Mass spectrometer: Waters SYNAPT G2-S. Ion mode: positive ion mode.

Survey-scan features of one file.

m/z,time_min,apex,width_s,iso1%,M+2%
695.308,4.88,1.1e4,26,-,-
741.315,4.88,9.2e3,29,35,49
572.290,4.88,8.5e3,21,29,-
490.267,4.88,7.0e3,38,47,-
593.219,4.88,6.4e3,24,27,-
290.137,4.88,5.6e3,29,-,-
245.077,4.88,5.3e3,26,-,-
121.065,4.88,5.1e3,21,-,-
224.129,4.88,4.8e3,29,-,-
281.172,4.88,4.7e3,17,-,-
223.170,4.88,4.6e3,13,-,-
382.996,4.88,4.4e3,29,20,-
479.276,4.88,3.9e3,34,51,-
359.148,4.88,2.8e3,17,-,-
527.269,4.88,2.3e3,21,-,-
383.203,4.88,2.2e3,42,-,-
618.295,4.88,1.8e3,38,-,-
555.265,4.88,1.7e3,17,-,-
757.290,4.88,1.3e3,24,-,-
205.159,4.88,1.3e3,22,-,-
382.152,4.88,1.3e3,29,-,-
351.179,4.88,7.9e2,34,-,-
623.251,4.97,1.3e4,33,28,8
267.120,4.97,9.9e3,16,-,-
167.107,4.97,6.3e3,12,-,-
508.248,4.97,6.2e3,29,55,-
403.139,4.97,5.1e3,21,-,-
309.131,4.97,5.0e3,16,-,-
498.781,4.97,2.6e3,33,69,-
293.043,4.97,2.4e3,34,-,-
265.083,4.97,1.9e3,34,-,-
362.008,4.97,1.9e3,29,-,-
639.225,4.97,1.8e3,38,-,-
315.023,4.97,1.7e3,29,-,-
637.231,4.97,1.7e3,41,-,-
498.252,4.97,1.6e3,34,-,-
371.131,4.97,1.6e3,26,-,-
299.021,4.97,1.5e3,24,-,-
277.105,4.97,1.3e3,76,-,-
763.296,4.97,1.1e3,38,-,-
337.038,4.97,1.0e3,21,-,-
553.282,4.97,9.2e2,33,-,-
531.270,4.97,8.8e2,29,-,-
139.112,4.97,8.8e2,24,-,-
415.193,5.03,6.7e3,29,-,-
268.154,5.03,5.6e3,26,-,-
509.246,5.03,5.0e3,43,46,-
417.155,5.03,3.6e3,24,-,-
106.065,5.03,2.2e3,29,-,-
516.235,5.03,1.6e3,24,-,-
429.991,5.03,1.2e3,16,-,-
519.168,5.03,1.2e3,41,-,-
217.105,5.03,1.1e3,46,-,-
223.131,5.09,5.2e3,12,-,-
229.122,5.09,5.1e3,12,-,-
191.143,5.09,3.0e3,41,-,-
113.964,5.09,2.9e3,153,-,-
287.124,5.09,1.6e3,24,-,-
497.256,5.09,1.6e3,21,-,-
519.240,5.09,1.5e3,24,-,-
239.164,5.09,1.0e3,64,-,-
109.066,5.09,9.7e2,38,-,-
199.131,5.09,9.7e2,24,-,-
705.355,5.17,1.2e4,17,-,-
175.149,5.17,3.9e3,21,-,-
394.980,5.17,2.5e3,29,-,-
439.192,5.17,2.5e3,21,-,-
318.161,5.17,1.4e3,46,-,-
442.210,5.17,1.3e3,26,-,-
140.069,5.17,1.2e3,29,-,-
209.154,5.17,1.1e3,29,-,-
460.239,5.17,9.9e2,17,-,-
255.157,5.17,9.2e2,21,-,-
434.199,5.23,8.0e3,13,-,-
188.107,5.23,6.7e3,21,-,-
411.162,5.23,4.4e3,13,-,-
438.226,5.23,3.4e3,26,27,-
439.229,5.23,2.7e3,22,-,-
329.156,5.23,2.1e3,97,-,-
446.210,5.23,1.3e3,26,-,-
372.999,5.23,1.0e3,17,-,-
367.176,5.23,1.0e3,17,-,-
456.207,5.31,7.0e3,29,48,-
137.988,5.31,3.2e3,118,-,-
393.211,5.31,2.2e3,26,-,-
195.913,5.31,2.0e3,50,-,-
139.988,5.31,1.9e3,126,-,-
125.987,5.31,1.4e3,83,-,-
177.949,5.31,1.3e3,46,-,-
141.959,5.31,1.3e3,46,-,-
136.922,5.31,1.2e3,24,-,-
115.964,5.31,1.1e3,46,-,-
397.177,5.37,8.2e3,55,-,-
193.121,5.37,6.9e3,21,-,-
265.141,5.45,1.1e4,24,-,-
532.295,5.45,1.0e4,21,30,-
512.281,5.45,8.7e3,35,56,-
409.182,5.45,6.0e3,24,-,-
501.289,5.45,4.3e3,30,56,-
269.136,5.45,3.9e3,64,-,-
455.224,5.45,3.1e3,50,-,-
375.175,5.51,7.9e3,21,-,-
743.330,5.51,6.8e3,16,-,-
553.225,5.51,6.6e3,21,25,-
349.184,5.51,6.2e3,12,-,-
787.337,5.51,5.9e3,38,56,-
766.404,5.51,5.7e3,33,48,-
309.167,5.51,4.1e3,16,-,-
230.117,5.51,3.6e3,21,-,-
749.379,5.51,3.5e3,42,-,-
222.110,5.57,7.3e3,30,-,-
125.097,5.57,5.4e3,30,-,-
279.157,5.57,4.7e3,34,-,-
531.258,5.66,7.2e3,35,49,-
785.339,5.66,7.0e3,39,-,-
530.260,5.66,5.7e3,26,-,-
520.793,5.66,3.9e3,30,50,-
397.677,5.66,2.2e3,33,-,-
755.367,5.72,1.2e4,18,59,-
755.619,5.72,9.1e3,23,-,-
577.246,5.72,8.3e3,14,-,-
773.368,5.72,6.1e3,30,-,-
755.118,5.72,5.4e3,21,-,-
797.399,5.72,5.0e3,30,-,-
295.151,5.72,4.8e3,39,-,-
683.252,5.72,3.7e3,21,-,-
662.324,5.72,3.5e3,25,-,-
263.163,5.72,2.6e3,21,-,-
209.116,5.80,8.9e3,51,-,-
478.219,5.80,6.7e3,13,-,-
329.193,5.80,5.6e3,26,-,-
277.141,5.80,4.9e3,34,-,-
213.146,5.80,3.9e3,139,-,-
479.218,5.80,3.9e3,25,-,-
552.274,5.87,1.1e4,14,-,-
810.428,5.87,1.0e4,18,-,-
542.806,5.87,1.0e4,14,-,-
419.188,5.87,9.3e3,18,-,-
121.102,5.87,4.4e3,34,-,-
821.856,5.95,8.4e3,13,-,-
821.968,5.95,6.2e3,18,-,-
793.402,5.95,5.8e3,26,-,-
133.086,5.95,5.1e3,55,-,-
828.419,5.95,4.0e3,39,-,-
383.167,5.95,4.0e3,26,-,-
847.280,6.01,4.9e3,35,-,-
824.416,6.01,4.7e3,21,-,-
842.752,6.01,2.8e3,34,-,-
816.413,6.01,2.5e3,39,-,-
849.197,6.08,1.2e4,21,-,-
847.874,6.08,8.6e3,16,-,-
848.784,6.08,7.9e3,13,-,-
814.840,6.08,3.2e3,30,-,-
849.744,6.16,6.0e3,34,-,-
849.002,6.16,6.0e3,21,-,-
199.021,6.37,6.2e3,21,-,-
149.096,6.37,3.6e3,60,-,-
135.081,6.45,1.3e4,16,-,-
293.136,6.45,7.5e3,21,-,-
181.122,6.45,5.4e3,43,-,-
263.126,6.45,5.4e3,13,-,-
313.161,6.45,4.9e3,16,-,-
137.096,6.45,4.7e3,35,-,-
842.407,6.45,4.7e3,34,-,-
367.172,6.45,4.4e3,18,-,-
177.128,6.45,3.5e3,82,-,-
233.117,6.45,2.7e3,51,-,-
847.052,6.45,2.3e3,30,-,-
161.096,6.45,1.8e3,18,-,-
253.178,6.52,8.3e3,21,-,-
344.152,6.52,6.8e3,43,-,-
455.166,6.52,5.6e3,16,-,-
399.199,6.52,4.2e3,13,-,-
231.138,6.52,3.6e3,39,-,-
236.165,6.52,2.7e3,25,-,-
813.342,6.52,2.7e3,34,-,-
163.076,6.58,1.0e4,16,-,-
279.157,6.58,9.3e3,46,-,-
223.132,6.58,7.1e3,25,-,-
251.126,6.58,6.4e3,25,-,-
337.162,6.58,4.5e3,34,-,-
437.214,6.58,4.4e3,26,-,-
297.168,6.58,4.1e3,39,-,-
319.152,6.58,3.1e3,34,-,-
413.215,6.58,2.9e3,39,-,-
187.148,6.58,2.9e3,129,-,-
407.167,6.58,2.9e3,21,-,-
363.178,6.58,2.5e3,76,-,-
113.964,6.58,2.0e3,56,-,-
185.132,6.58,1.9e3,34,-,-
423.198,6.66,1.0e4,30,-,-
177.164,6.66,6.1e3,34,-,-
365.193,6.66,4.7e3,73,-,-
403.229,6.66,4.2e3,26,-,-
292.153,6.66,4.0e3,39,-,-
159.117,6.66,3.6e3,159,-,-
366.137,6.66,3.3e3,39,-,-
289.141,6.66,2.8e3,81,-,-
204.087,6.66,1.9e3,25,-,-
121.101,6.73,1.1e4,30,-,-
401.215,6.73,8.1e3,21,-,-
235.168,6.73,8.1e3,21,-,-
407.203,6.73,7.3e3,18,-,-
254.174,6.73,6.7e3,18,-,-
427.172,6.73,5.6e3,14,-,-
424.200,6.73,5.4e3,43,-,-
163.112,6.73,4.9e3,43,-,-
327.158,6.73,4.5e3,18,-,-
327.177,6.73,4.5e3,21,-,-
453.209,6.73,4.0e3,34,-,-
294.170,6.73,3.4e3,43,-,-
391.209,6.73,3.2e3,87,-,-
403.172,6.73,3.0e3,30,-,-
111.081,6.73,1.9e3,94,-,-
207.101,6.73,1.8e3,21,-,-
385.305,6.73,1.8e3,30,-,-
167.107,6.73,1.5e3,35,-,-
435.199,6.73,1.4e3,43,-,-
427.229,6.81,1.0e4,18,-,-
259.169,6.81,6.6e3,35,-,-
259.131,6.81,5.1e3,43,-,-
391.173,6.81,3.9e3,39,-,-
321.167,6.81,3.2e3,117,-,-
345.168,6.81,3.1e3,81,-,-
383.204,6.81,2.9e3,81,-,-
109.065,6.81,2.1e3,25,-,-
287.031,6.81,2.1e3,26,-,-
297.148,6.81,1.5e3,21,-,-
173.097,6.87,5.0e3,21,-,-
381.187,6.87,4.0e3,25,-,-
105.034,6.87,3.7e3,39,-,-
320.184,6.87,2.7e3,35,-,-
276.015,6.87,2.4e3,26,-,-
279.193,6.96,9.2e3,16,-,-
295.151,6.96,8.6e3,21,-,-
325.162,6.96,6.3e3,21,-,-
259.094,6.96,5.9e3,34,-,-
227.127,6.96,5.5e3,25,-,-
425.250,6.96,4.9e3,21,-,-
215.144,6.96,4.5e3,16,-,-
153.128,6.96,4.0e3,46,-,-
451.193,6.96,3.7e3,35,-,-
369.189,6.96,3.0e3,68,-,-
340.230,6.96,2.7e3,35,-,-
307.151,6.96,2.6e3,76,-,-
257.172,6.96,2.3e3,26,-,-
315.120,6.96,2.0e3,30,-,-
141.070,7.02,8.9e3,26,-,-
210.185,7.02,7.3e3,25,-,-
453.246,7.02,7.1e3,21,-,-
165.091,7.02,7.0e3,39,-,-
179.107,7.02,5.6e3,39,-,-
207.137,7.02,5.6e3,39,-,-
250.144,7.02,5.4e3,30,-,-
329.157,7.02,4.0e3,38,-,-
115.055,7.02,2.5e3,90,-,-
349.162,7.02,1.7e3,48,-,-
421.219,7.02,1.3e3,21,-,-
277.141,7.08,1.0e4,35,21,-
311.182,7.08,9.1e3,16,-,-
427.266,7.08,8.1e3,21,-,-
289.178,7.08,7.7e3,65,26,-
755.369,7.08,7.5e3,16,48,-
158.154,7.08,5.6e3,30,-,-
389.193,7.08,5.5e3,16,-,-
405.188,7.08,1.8e3,30,-,-
477.245,7.08,1.3e3,25,-,-
175.148,7.17,1.2e4,18,-,-
193.159,7.17,8.6e3,21,-,-
395.203,7.17,8.4e3,18,-,-
247.131,7.17,7.7e3,39,-,-
211.133,7.17,7.0e3,13,-,-
275.126,7.17,5.6e3,18,-,-
315.157,7.17,3.5e3,73,-,-
251.162,7.23,1.1e4,18,-,-
225.148,7.23,9.6e3,30,-,-
193.122,7.23,7.1e3,18,-,-
313.198,7.23,5.9e3,21,-,-
165.128,7.23,4.9e3,21,-,-
301.199,7.23,4.2e3,39,-,-
123.081,7.23,4.1e3,90,-,-
195.138,7.23,3.6e3,64,-,-
175.112,7.23,3.2e3,87,-,-
393.188,7.23,2.5e3,44,-,-
233.152,7.31,9.0e3,26,-,-
281.173,7.31,5.8e3,43,-,-
387.236,7.31,3.9e3,25,-,-
327.179,7.31,3.0e3,23,-,-
755.118,7.31,2.7e3,73,118,-
217.102,7.31,2.0e3,39,-,-
401.231,7.31,1.8e3,56,-,-
309.167,7.37,1.1e4,21,20,-
275.162,7.37,8.4e3,44,-,-
343.188,7.37,7.9e3,51,-,-
255.157,7.37,7.4e3,21,-,-
347.183,7.37,5.1e3,81,-,-
385.237,7.37,4.4e3,90,-,-
259.036,7.37,3.8e3,21,-,-
409.219,7.46,1.1e4,16,-,-
349.198,7.46,9.6e3,69,-,-
235.133,7.46,8.3e3,16,-,-
172.170,7.46,5.6e3,21,-,-
287.162,7.46,4.8e3,26,-,-
315.214,7.46,4.6e3,21,-,-
361.199,7.46,3.9e3,78,-,-
257.117,7.46,3.7e3,30,-,-
303.157,7.46,3.4e3,90,-,-
273.147,7.46,2.7e3,73,-,-
278.247,7.46,2.4e3,53,-,-
355.245,7.52,1.2e4,18,-,-
219.173,7.52,1.1e4,18,-,-
417.186,7.52,9.9e3,18,-,-
177.164,7.52,9.7e3,30,-,-
269.173,7.52,9.5e3,25,-,-
411.234,7.52,9.1e3,18,-,-
263.162,7.52,8.8e3,73,18,-
234.149,7.52,5.8e3,21,-,-
243.138,7.52,2.4e3,51,-,-
497.270,7.52,1.9e3,26,-,-
157.101,7.52,1.8e3,81,-,-
285.146,7.52,1.3e3,26,-,-
333.167,7.58,8.9e3,16,-,-
353.193,7.58,7.9e3,30,-,-
369.224,7.58,6.0e3,30,-,-
252.123,7.58,4.0e3,21,-,-
348.293,7.58,3.3e3,39,-,-
350.229,7.58,2.7e3,34,-,-
351.177,7.58,2.5e3,73,-,-
253.122,7.58,2.1e3,34,-,-
255.137,7.58,1.9e3,60,-,-
241.121,7.58,1.6e3,16,-,-
345.203,7.67,1.1e4,43,26,-
346.310,7.67,8.0e3,21,-,-
339.214,7.67,8.0e3,34,-,-
342.372,7.67,7.9e3,30,-,-
121.029,7.67,7.7e3,25,-,-
401.214,7.67,7.3e3,21,-,-
195.102,7.67,5.9e3,25,-,-
317.136,7.67,5.2e3,21,-,-
339.156,7.67,4.5e3,30,-,-
335.183,7.67,4.4e3,78,-,-
257.152,7.67,4.0e3,64,-,-
330.173,7.67,3.9e3,30,-,-
348.183,7.67,3.8e3,25,-,-
217.122,7.67,2.8e3,35,-,-
341.172,7.67,2.6e3,69,-,-
441.369,7.67,2.5e3,39,-,-
399.214,7.67,2.4e3,69,-,-
271.132,7.67,2.2e3,34,-,-
231.174,7.67,1.8e3,68,-,-
399.176,7.67,1.5e3,55,-,-
383.181,7.73,1.1e4,21,-,-
334.236,7.73,9.2e3,18,-,-
383.241,7.73,7.4e3,30,-,-
579.349,7.73,5.2e3,30,-,-
467.262,7.73,4.7e3,18,-,-
375.178,7.73,4.3e3,39,-,-
167.143,7.73,3.6e3,99,-,-
267.194,7.73,3.4e3,64,-,-
327.234,7.73,3.2e3,99,-,-
297.146,7.73,2.8e3,55,-,-
163.112,7.73,2.4e3,26,-,-
581.363,7.73,2.3e3,38,-,-
310.206,7.73,2.2e3,48,-,-
183.138,7.73,2.0e3,39,-,-
435.235,7.73,1.9e3,48,-,-
351.156,7.73,1.7e3,39,-,-
187.112,7.73,1.6e3,65,-,-
337.199,7.81,1.1e4,30,-,-
305.172,7.81,1.0e4,18,-,-
399.303,7.81,9.1e3,30,32,-
295.189,7.81,8.8e3,18,-,-
282.279,7.81,8.8e3,30,-,-
387.250,7.81,6.9e3,26,-,-
247.167,7.81,6.7e3,35,-,-
336.251,7.81,6.5e3,26,-,-
379.209,7.81,4.8e3,43,-,-
311.183,7.81,4.6e3,26,-,-
355.188,7.81,3.7e3,73,-,-
317.173,7.81,3.6e3,85,-,-
309.146,7.81,3.4e3,35,-,-
381.293,7.81,2.6e3,35,-,-
265.178,7.87,1.0e4,21,-,-
209.190,7.87,9.3e3,30,-,-
357.204,7.87,7.8e3,18,-,-
381.203,7.87,7.4e3,16,-,-
335.160,7.87,6.7e3,26,-,-
357.168,7.87,4.9e3,55,-,-
284.295,7.87,4.6e3,35,-,-
407.240,7.87,4.4e3,56,-,-
359.218,7.87,3.9e3,74,-,-
353.171,7.87,3.0e3,43,-,-
437.251,7.87,2.6e3,35,-,-
376.322,7.87,2.1e3,23,-,-
381.224,7.96,1.0e4,39,-,-
455.204,7.96,6.9e3,21,-,-
294.240,7.96,6.3e3,16,-,-
254.248,7.96,6.2e3,16,-,-
191.143,7.96,4.2e3,26,-,-
393.086,7.96,4.2e3,30,-,-
